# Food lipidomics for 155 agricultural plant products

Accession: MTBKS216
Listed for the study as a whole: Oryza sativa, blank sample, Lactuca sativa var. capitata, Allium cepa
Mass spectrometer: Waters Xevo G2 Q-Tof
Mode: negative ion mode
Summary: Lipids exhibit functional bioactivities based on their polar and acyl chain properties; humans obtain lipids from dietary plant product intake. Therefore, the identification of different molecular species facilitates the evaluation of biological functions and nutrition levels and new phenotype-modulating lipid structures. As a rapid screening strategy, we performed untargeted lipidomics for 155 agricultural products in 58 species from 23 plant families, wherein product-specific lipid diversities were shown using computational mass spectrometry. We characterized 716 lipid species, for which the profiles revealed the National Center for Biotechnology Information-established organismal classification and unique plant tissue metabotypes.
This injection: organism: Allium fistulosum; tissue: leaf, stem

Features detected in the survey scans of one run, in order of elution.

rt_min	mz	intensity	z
13.33	232.7629	3.5e2	-
13.33	166.9101	3.1e2	-
13.33	206.9723	2.5e2	-
13.33	148.0512	2.1e2	-
13.34	134.0357	1.8e2	-
13.35	234.7627	5.1e2	-
13.35	136.8638	3.9e2	-
13.35	168.9026	2.7e2	-
13.35	168.9069	3.5e2	-
13.36	278.7390	4.9e2	-
13.36	230.7674	4.6e2	-
13.36	160.8441	2.8e2	-
13.36	322.7138	4.4e2	-
13.36	221.8425	3.0e2	-
13.36	671.4638	2.5e2	-
13.36	341.0487	2.4e2	-
13.37	109.0440	4.4e2	-
13.37	137.0088	2.6e2	-
13.38	210.9499	7.6e2	-
13.38	320.7180	5.3e2	-
13.38	144.8791	2.1e2	-
13.38	187.8632	1.8e2	-
13.39	219.8457	3.6e2	-
13.40	136.8648	4.4e2	-
13.40	184.9177	2.3e2	-
13.41	162.8369	4.1e2	-
13.42	276.7391	3.5e2	-
13.42	221.8403	2.6e2	-
13.42	252.9975	2.4e2	-
13.42	232.7646	6.4e2	-
13.42	178.9792	3.1e2	-
13.43	341.0471	4.2e2	-
13.43	123.0569	4.4e2	-
13.43	234.7641	3.9e2	-
13.43	146.9615	2.2e2	-
13.44	134.0347	3.3e2	-
13.44	205.9404	2.2e2	-
13.44	160.8418	2.2e2	-
13.45	210.9488	6.7e2	-
13.45	144.8826	3.3e2	-
13.45	142.8822	1.9e2	-
13.45	251.9918	2.4e2	-
13.45	178.9765	2.2e2	-
13.46	669.4468	5.6e2	-
13.46	219.8443	3.8e2	-
13.46	166.9108	3.0e2	-
13.46	206.9715	2.8e2	-
13.46	136.8610	6.2e2	-
13.46	234.7589	6.2e2	-
13.46	230.7662	4.8e2	-
13.46	137.0088	4.1e2	-
13.46	203.9418	5.1e2	-
13.46	276.7375	5.0e2	-
13.46	228.9809	3.1e2	-
13.46	671.4764	2.0e2	-
13.47	320.7105	4.6e2	-
13.47	106.0404	4.4e2	-
13.47	274.7418	2.1e2	-
13.48	221.8436	2.4e2	-
13.48	236.7622	2.2e2	-
13.48	187.8572	2.0e2	-
13.48	136.8658	3.2e2	-
13.48	123.0584	2.1e2	-
13.48	113.0009	3.0e2	-
13.49	232.7638	6.0e2	-
13.49	228.9697	1.9e2	-
13.50	180.8400	7.6e2	-
13.50	234.7636	3.4e2	-
13.50	206.9699	3.2e2	-
13.51	278.7368	3.9e2	-
13.51	146.9623	2.1e2	-
13.51	228.9810	3.1e2	-
13.52	174.9565	3.1e2	-
13.52	123.9016	2.7e2	-
13.52	219.8462	5.7e2	-
13.52	206.9735	3.0e2	-
13.52	187.8634	2.0e2	-
13.53	166.9032	4.7e2	-
13.53	137.0048	2.9e2	-
13.53	221.8437	2.8e2	-
13.54	295.0447	2.0e2	-
13.54	134.0348	1.8e2	-
13.55	144.8795	2.8e2	-
13.55	278.7437	3.2e2	-
13.56	322.7156	3.4e2	-
13.56	253.0004	2.1e2	-
13.56	106.0413	2.9e2	-
13.56	236.7583	2.8e2	-
13.56	184.9202	2.2e2	-
13.56	174.9597	2.0e2	-
13.57	162.8396	3.6e2	-
13.57	160.8423	2.6e2	-
13.57	203.9416	1.9e2	-
13.58	137.0077	2.1e2	-
13.59	210.9529	6.4e2	-
13.60	234.7614	6.1e2	-
13.60	142.8831	2.9e2	-
13.60	120.0564	2.0e2	-
13.60	164.8414	2.0e2	-
13.60	162.8384	4.1e2	-
